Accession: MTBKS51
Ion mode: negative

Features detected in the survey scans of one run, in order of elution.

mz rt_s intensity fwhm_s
133.018 384 1.1e1 5
657.256 384 6.1e0 4
102.950 384 3.3e1 15
183.017 384 1.6e1 12
648.289 384 9.4e0 4
145.935 385 1.4e1 4
101.943 385 1.3e1 3
144.929 385 1.2e1 6
712.021 385 1.0e1 4
607.354 385 8.1e0 3
554.960 385 8.1e0 4
103.923 386 2.1e1 32
117.934 386 1.7e1 8
605.359 386 3.2e1 8
545.339 386 1.6e1 5
218.878 387 1.6e1 2
162.985 387 1.5e1 8
761.193 387 1.0e1 4
469.781 387 8.1e0 3
119.001 387 5.1e0 5
742.184 387 4.1e0 5
206.979 387 2.5e1 7
519.318 388 2.4e1 3
661.275 388 2.2e1 6
662.296 388 1.1e1 4
607.369 389 8.9e0 6
104.931 389 5.1e0 7
668.416 389 5.1e0 4
206.975 389 2.5e1 4
125.932 389 8.1e0 10
601.323 390 4.1e0 5
718.290 390 4.1e0 4
146.942 390 1.8e1 6
623.195 391 2.1e1 4
183.018 391 1.3e1 5
112.986 391 1.0e1 8
134.898 391 7.1e0 3
100.933 391 2.2e1 5
173.879 391 1.5e1 5
478.132 392 3.4e1 6
821.363 392 1.6e1 7
134.990 392 1.5e1 9
173.872 392 1.3e1 5
171.879 392 6.1e0 4
606.354 393 1.2e1 5
543.332 393 9.1e0 4
146.938 393 1.8e1 10
679.245 393 1.5e1 5
262.863 393 1.4e1 4
619.313 393 1.2e1 5
114.939 393 9.1e0 3
790.245 393 6.1e0 4
561.334 394 1.5e1 6
125.929 394 7.1e0 4
135.905 394 6.1e0 4
524.191 394 1.1e1 3
174.882 394 1.1e1 3
178.983 394 1.0e1 3
225.114 395 1.7e1 3
603.336 395 3.8e1 6
640.130 395 9.1e0 7
146.943 396 2.1e1 6
206.976 396 2.8e1 5
821.330 396 1.2e1 4
444.130 396 1.0e1 3
118.993 397 9.1e0 5
820.326 397 7.1e0 4
117.930 398 2.1e1 12
173.876 398 1.8e1 4
178.977 398 1.2e1 4
100.936 398 2.8e1 10
471.181 399 2.2e1 4
179.110 399 9.1e0 5
543.330 399 1.2e1 4
217.869 399 1.1e1 5
134.900 399 6.1e0 5
135.900 400 5.1e0 5
605.359 401 2.3e1 8
147.893 402 7.1e0 4
506.120 402 1.9e1 6
134.992 403 1.5e1 7
446.130 403 1.1e1 3
135.904 403 6.7e0 3
646.315 403 6.6e0 5
839.407 403 5.1e0 5
118.930 404 8.2e0 4
128.928 404 7.1e0 5
162.989 404 1.7e1 5
235.928 404 9.1e0 7
119.000 404 9.1e0 10
171.939 404 7.4e0 4
218.873 405 1.3e1 7
619.363 405 5.1e0 4
178.982 405 1.7e1 7
144.925 405 1.7e1 4
127.878 405 6.1e0 4
174.878 406 1.4e1 10
103.921 406 1.4e1 6
352.852 406 1.0e1 5
577.345 406 5.1e0 6
